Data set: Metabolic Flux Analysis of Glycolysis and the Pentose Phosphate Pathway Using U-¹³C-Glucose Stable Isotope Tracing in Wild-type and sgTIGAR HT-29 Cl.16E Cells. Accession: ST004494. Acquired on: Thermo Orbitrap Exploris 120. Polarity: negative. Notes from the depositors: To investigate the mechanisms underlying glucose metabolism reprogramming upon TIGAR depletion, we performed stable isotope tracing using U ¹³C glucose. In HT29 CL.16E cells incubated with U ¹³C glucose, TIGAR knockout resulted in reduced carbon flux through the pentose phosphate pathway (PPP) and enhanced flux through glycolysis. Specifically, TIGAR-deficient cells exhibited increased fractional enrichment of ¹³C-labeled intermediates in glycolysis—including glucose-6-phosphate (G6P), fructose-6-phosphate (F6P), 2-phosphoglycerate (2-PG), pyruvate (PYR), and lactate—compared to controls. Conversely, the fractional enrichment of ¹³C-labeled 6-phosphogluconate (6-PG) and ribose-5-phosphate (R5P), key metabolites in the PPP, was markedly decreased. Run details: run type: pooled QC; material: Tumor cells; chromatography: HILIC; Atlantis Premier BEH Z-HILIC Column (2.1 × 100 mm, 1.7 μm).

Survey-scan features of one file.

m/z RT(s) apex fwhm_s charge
141.0094 251 6.1e5 7 -
72.0091 251 4.9e5 3 -
74.0248 251 5.9e6 2 1
96.0203 251 4.7e5 3 -
141.0104 254 7.8e5 9 -
143.0210 254 6.9e5 2 -
93.0207 255 1.8e6 2 -
80.0016 255 4.4e5 2 -
143.0210 255 7.3e5 3 -
84.9907 255 3.9e5 4 -
142.0201 257 3.9e6 10 -
141.0240 257 6.9e5 8 -
93.0207 258 1.8e6 6 -
141.0168 258 8.3e7 12 -
96.0203 258 4.5e5 5 -
118.0510 259 1.3e6 2 -
120.0316 259 3.3e6 6 -
135.0425 260 3.9e5 13 -
74.0248 261 7.7e5 2 -
112.0516 261 3.5e5 2 -
88.0404 261 1.1e6 4 -
141.0111 262 6.1e5 3 -
96.0203 262 4.3e5 7 -
141.0243 263 4.1e5 7 -
114.0562 264 3.2e5 3 -
119.0172 264 3.8e5 3 -
80.0017 264 3.2e5 2 -
74.0248 269 1.4e6 9 -
130.0874 269 3.6e5 9 -
135.0299 270 3.0e5 3 -
119.0170 270 1.2e6 5 1
112.0517 270 4.7e5 13 -
85.0043 270 3.6e5 5 -
114.0561 271 4.1e5 8 -
88.0404 272 3.2e6 3 -
74.0247 272 4.2e7 3 1
118.0510 272 4.8e6 5 1
156.0278 272 2.4e6 3 1
159.0023 272 1.3e6 3 -
135.0299 272 9.2e5 4 -
135.0424 272 3.2e5 5 -
130.0874 272 3.8e5 3 -
96.0203 272 3.8e5 6 -
83.0251 272 3.2e5 6 -
154.0622 273 6.3e6 5 1
80.0016 273 3.5e5 7 -
88.0404 273 5.8e6 2 1
114.0561 273 4.6e5 12 -
85.0043 273 3.8e5 2 -
134.0472 273 3.5e5 10 -
119.0170 274 6.0e5 4 -
89.0245 274 5.8e5 2 -
84.9906 274 3.3e5 5 -
96.0203 274 3.9e5 15 -
145.0618 275 1.7e7 3 1
127.0513 275 4.3e6 3 1
128.0353 275 1.3e6 4 1
109.0407 275 6.5e5 4 1
135.0425 275 3.0e5 3 -
85.0043 276 6.1e5 6 -
146.9659 278 3.6e6 8 -
116.9286 279 8.2e5 9 -
112.0517 279 4.8e5 33 -
74.0247 280 4.1e6 2 -
130.0874 280 4.1e5 10 -
137.0357 280 3.6e5 4 1
114.0197 280 3.5e5 1 1
154.0622 281 1.4e7 4 1
74.0248 281 7.1e6 3 -
118.0510 281 6.9e6 3 1
135.0299 281 9.9e5 4 1
89.0244 281 9.5e5 5 1
75.0088 281 3.4e5 5 -
131.0462 281 2.1e6 3 1
113.0357 281 1.3e6 3 1
114.0197 281 6.2e5 2 1
84.9907 281 3.0e5 3 -
104.0353 282 1.8e7 2 -
74.0247 282 1.1e7 1 1
102.0561 282 4.4e6 3 1
72.0091 282 1.1e6 3 1
80.0016 282 3.2e5 5 -
104.0353 283 2.4e7 2 1
93.0207 283 1.4e6 3 -
135.0425 283 3.0e5 6 -
120.0316 283 2.6e6 3 -
114.0561 283 4.0e5 4 -
84.9907 284 3.2e5 9 -
105.0387 284 5.2e5 2 -
80.0016 284 3.1e5 3 -
146.9659 285 1.7e6 3 -
130.0874 285 3.8e5 9 -
114.0561 285 4.0e5 2 -
88.0404 286 9.7e5 8 -
104.0353 287 8.0e6 3 1
135.0299 287 5.7e5 3 -
87.0087 287 3.7e5 2 1
72.0091 287 3.6e5 2 -
112.9856 287 2.9e5 42 1
154.0622 287 5.5e6 3 -
120.0316 288 2.1e6 8 -
93.0206 288 1.1e6 5 -
87.0088 288 3.8e5 3 1
85.0043 288 2.9e5 4 -
116.9285 289 1.2e6 3 -
116.9286 290 1.6e6 10 -
134.8947 291 3.7e5 4 -
116.0717 291 7.0e5 3 1
74.0248 293 6.4e5 3 -
146.9659 294 2.2e6 10 -
88.0404 294 8.3e5 5 -
120.0316 296 1.4e6 3 -
74.0248 296 5.3e5 3 -
134.8947 298 4.5e5 4 -
131.0350 298 3.0e5 2 1
89.0244 300 4.2e5 5 -
120.0316 300 1.3e6 6 -
74.0248 300 4.8e5 5 -
130.0874 301 3.5e5 13 -
116.9286 302 1.1e6 3 -
134.8947 302 4.7e5 5 -
93.0206 302 6.6e5 3 -
120.0316 305 1.3e6 3 -
93.0206 305 6.3e5 5 -
154.0622 306 7.1e5 3 -
103.0037 306 6.5e5 4 1
114.0561 306 3.9e5 32 -
78.9590 307 3.0e5 3 -
88.0404 307 7.1e5 5 -
89.0244 308 4.5e5 5 -
88.0404 309 7.1e5 2 -
93.0206 309 6.3e5 7 -
146.9659 310 2.3e6 4 -
120.0316 310 1.2e6 2 -
116.9285 310 1.1e6 4 -
88.0403 311 6.6e5 2 -
120.0316 312 1.2e6 3 -
134.8947 313 5.1e5 5 -
116.9286 314 9.9e5 4 -
78.9590 315 1.2e6 3 -
112.0517 315 4.2e5 16 -
110.9853 315 3.3e5 3 1
78.9591 316 1.3e6 3 -
120.0316 316 1.2e6 5 -
134.8947 316 5.3e5 5 -
74.0248 316 3.0e5 4 -
88.0404 317 6.2e5 2 -
89.0244 318 4.4e5 10 -
154.0622 319 6.3e5 12 -
134.0472 319 5.0e5 2 1
115.0036 319 4.2e5 2 -
133.0142 320 1.2e6 6 1
89.0244 320 5.0e5 6 -
134.0472 321 6.3e5 4 1
80.0014 321 4.7e5 2 -
115.9206 321 4.3e5 3 -
117.0208 321 3.3e5 6 -
146.0457 321 1.7e8 2 1
128.0353 321 4.7e7 2 1
102.0560 321 3.0e7 2 1
120.0315 321 3.6e6 2 1
93.0206 321 1.9e6 3 -
103.0594 321 1.4e6 2 1
147.0429 321 6.4e5 2 -
96.0203 321 4.6e5 3 -
135.0424 321 3.9e5 6 -
74.0247 321 3.3e5 8 -
85.0294 321 3.1e5 2 -
121.0156 321 3.0e5 6 -
88.0403 322 6.5e6 1 -
71.0138 322 1.1e6 2 1
111.0087 322 8.4e5 2 1
100.9336 322 5.6e5 2 -
80.0016 322 5.1e5 5 -
84.9906 322 4.2e5 3 -
114.0196 322 1.1e6 1 1
114.0561 322 3.8e5 27 -
132.0302 323 5.0e7 3 1
88.0404 323 1.3e7 3 1
115.0037 323 4.7e6 3 1
114.0197 323 1.4e6 2 1
115.9207 323 7.0e5 4 -
96.0203 323 4.5e5 3 -
84.9907 323 3.6e5 4 -
125.9653 323 3.4e5 2 -
100.9336 324 7.7e5 2 -
134.8946 324 8.3e5 6 -
112.0517 326 4.3e5 18 -
130.0874 326 3.1e5 9 -
88.0404 327 1.4e6 3 -
141.0169 328 2.6e6 18 -
89.0244 328 4.4e5 6 -
116.9286 331 1.0e6 11 -
89.0244 331 4.2e5 4 -
73.0295 331 4.0e5 8 -
146.9659 331 1.9e6 9 1
130.0874 333 3.1e5 4 -
117.0193 334 1.4e7 2 1
73.0295 334 7.4e6 3 1
73.0295 334 7.5e6 3 1
